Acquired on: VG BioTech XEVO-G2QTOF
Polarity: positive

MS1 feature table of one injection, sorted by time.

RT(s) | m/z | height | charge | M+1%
213 | 433.107 | 3.7e2 | - | -
213 | 110.020 | 5.3e2 | - | -
214 | 183.101 | 3.1e2 | - | -
214 | 240.158 | 8.7e2 | - | -
214 | 175.147 | 6.3e2 | - | -
214 | 197.118 | 4.4e2 | 1 | 20
214 | 111.021 | 3.6e2 | - | -
214 | 173.133 | 4.8e2 | - | -
214 | 128.950 | 4.7e2 | - | -
214 | 709.207 | 3.5e2 | 1 | 31
214 | 164.047 | 3.2e2 | - | -
214 | 337.089 | 7.1e2 | - | -
214 | 207.137 | 5.5e2 | - | -
214 | 203.140 | 5.9e2 | - | -
214 | 421.149 | 3.1e2 | - | -
214 | 186.956 | 5.0e2 | - | -
214 | 707.186 | 3.1e2 | - | -
215 | 164.043 | 4.8e2 | - | -
215 | 111.022 | 3.3e2 | - | -
215 | 709.196 | 3.5e2 | - | -
215 | 355.093 | 4.1e2 | - | -
215 | 345.131 | 5.1e2 | - | -
216 | 209.153 | 3.2e2 | - | -
216 | 355.103 | 6.2e2 | - | -
216 | 401.163 | 3.8e2 | - | -
216 | 393.057 | 3.1e2 | - | -
217 | 401.157 | 4.0e2 | - | -
217 | 345.136 | 3.2e2 | - | -
217 | 111.019 | 5.4e2 | - | -
217 | 401.149 | 3.3e2 | - | -
218 | 169.976 | 3.5e2 | - | -
218 | 935.256 | 7.3e2 | - | -
218 | 124.112 | 8.4e2 | 1 | 17
218 | 494.585 | 3.3e2 | - | -
219 | 493.585 | 5.5e2 | 2 | 53
220 | 449.110 | 6.2e2 | 1 | 17
220 | 391.084 | 4.2e2 | 1 | 21
220 | 666.225 | 4.0e2 | - | -
220 | 449.101 | 5.7e2 | 1 | 19
221 | 110.096 | 8.5e2 | - | -
221 | 636.246 | 3.9e2 | - | -
221 | 128.952 | 3.4e2 | - | -
221 | 407.073 | 4.4e2 | - | -
221 | 465.095 | 3.4e2 | - | -
221 | 111.022 | 3.1e2 | - | -
221 | 169.981 | 3.5e2 | - | -
222 | 219.149 | 4.1e2 | - | -
222 | 128.107 | 6.1e2 | - | -
222 | 130.967 | 5.4e2 | - | -
222 | 917.274 | 5.3e2 | - | -
222 | 465.103 | 4.6e2 | - | -
222 | 207.138 | 4.0e2 | - | -
223 | 625.153 | 4.3e2 | - | -
223 | 242.176 | 7.8e2 | - | -
223 | 549.180 | 3.6e2 | - | -
223 | 465.113 | 3.5e2 | - | -
224 | 373.070 | 4.8e2 | - | -
224 | 355.105 | 6.3e2 | 1 | 30
224 | 611.170 | 4.7e2 | - | -
224 | 935.263 | 4.0e2 | - | -
224 | 128.107 | 3.6e2 | - | -
225 | 611.150 | 6.0e2 | - | -
225 | 169.976 | 3.3e2 | - | -
225 | 171.992 | 3.2e2 | - | -
225 | 391.080 | 5.9e2 | - | -
225 | 373.082 | 3.4e2 | - | -
225 | 465.109 | 4.6e2 | - | -
225 | 612.160 | 4.9e2 | - | -
226 | 611.170 | 8.7e2 | - | -
226 | 186.957 | 4.1e2 | - | -
226 | 355.095 | 3.3e2 | - | -
226 | 169.982 | 3.5e2 | - | -
226 | 549.165 | 3.4e2 | - | -
226 | 919.250 | 4.2e2 | - | -
226 | 449.101 | 3.1e2 | - | -
226 | 377.068 | 8.4e2 | 1 | 19
226 | 365.135 | 4.1e2 | - | -
226 | 137.096 | 4.6e2 | - | -
227 | 189.128 | 4.1e2 | - | -
227 | 355.106 | 3.8e2 | - | -
227 | 918.242 | 7.1e2 | - | -
227 | 130.966 | 4.2e2 | - | -
227 | 572.269 | 6.4e2 | - | -
228 | 226.174 | 6.3e2 | - | -
228 | 433.143 | 5.4e2 | - | -
228 | 355.105 | 3.7e2 | - | -
228 | 918.263 | 3.5e2 | - | -
228 | 518.142 | 3.4e2 | - | -
229 | 932.227 | 5.4e2 | - | -
229 | 517.143 | 4.4e2 | - | -
229 | 378.070 | 3.6e2 | - | -
229 | 197.117 | 9.0e2 | - | -
229 | 917.272 | 4.6e2 | - | -
229 | 226.178 | 3.8e2 | - | -
229 | 164.047 | 3.3e2 | - | -
229 | 932.263 | 5.7e2 | - | -
229 | 186.955 | 3.9e2 | - | -
229 | 359.166 | 3.5e2 | - | -
229 | 933.263 | 8.2e2 | 1 | 41
230 | 209.155 | 4.2e2 | - | -
